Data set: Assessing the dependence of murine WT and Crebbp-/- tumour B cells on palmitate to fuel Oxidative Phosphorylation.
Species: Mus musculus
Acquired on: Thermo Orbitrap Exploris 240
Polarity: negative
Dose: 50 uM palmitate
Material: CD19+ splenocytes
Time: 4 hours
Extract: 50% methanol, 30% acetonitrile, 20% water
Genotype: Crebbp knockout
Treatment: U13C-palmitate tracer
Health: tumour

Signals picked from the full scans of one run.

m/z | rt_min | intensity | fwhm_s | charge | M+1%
572.080 | 7.36 | 3.3e5 | 8 | 1 | 22
607.107 | 7.36 | 2.1e5 | 16 | 1 | 19
364.092 | 7.36 | 1.6e5 | 21 | - | -
671.198 | 7.36 | 1.6e5 | 6 | 1 | 27
796.213 | 7.36 | 1.0e5 | 7 | - | -
299.969 | 7.36 | 7.4e4 | 7 | - | -
310.997 | 7.36 | 5.9e4 | 19 | - | -
479.924 | 7.36 | 5.5e4 | 6 | - | -
406.902 | 7.36 | 3.9e4 | 12 | - | -
460.110 | 7.37 | 2.3e5 | 16 | - | -
273.000 | 7.37 | 1.4e5 | 16 | - | -
732.122 | 7.37 | 1.3e5 | 13 | - | -
124.004 | 7.37 | 1.0e5 | 7 | - | -
586.128 | 7.37 | 1.0e5 | 12 | - | -
857.137 | 7.37 | 1.0e5 | 11 | - | -
486.022 | 7.37 | 9.1e4 | 14 | - | -
286.978 | 7.37 | 8.6e4 | 15 | - | -
419.957 | 7.37 | 4.4e4 | 18 | - | -
285.536 | 7.37 | 4.1e4 | 7 | - | -
195.997 | 7.37 | 4.0e4 | 163 | - | -
158.046 | 7.37 | 4.0e4 | 119 | - | -
401.946 | 7.39 | 9.8e4 | 13 | - | -
329.124 | 7.39 | 9.7e4 | 68 | - | -
408.044 | 7.39 | 8.4e4 | 14 | - | -
191.035 | 7.39 | 8.4e4 | 49 | - | -
305.074 | 7.40 | 1.0e5 | 19 | - | -
587.119 | 7.40 | 9.9e4 | 12 | - | -
836.156 | 7.40 | 8.9e4 | 9 | 1 | 73
793.116 | 7.40 | 4.9e4 | 5 | - | -
175.025 | 7.42 | 7.5e5 | 9 | - | -
194.906 | 7.42 | 5.5e5 | 4 | - | -
521.033 | 7.42 | 4.7e5 | 11 | 1 | 11
79.957 | 7.42 | 2.9e5 | 13 | - | -
646.048 | 7.42 | 2.9e5 | 9 | - | -
896.078 | 7.42 | 9.7e4 | 7 | - | -
808.119 | 7.42 | 7.4e4 | 11 | - | -
854.625 | 7.42 | 6.1e4 | 5 | 2 | 75
366.109 | 7.42 | 4.7e4 | 22 | - | -
141.092 | 7.42 | 4.5e4 | 112 | - | -
749.081 | 7.43 | 6.0e5 | 7 | 1 | 20
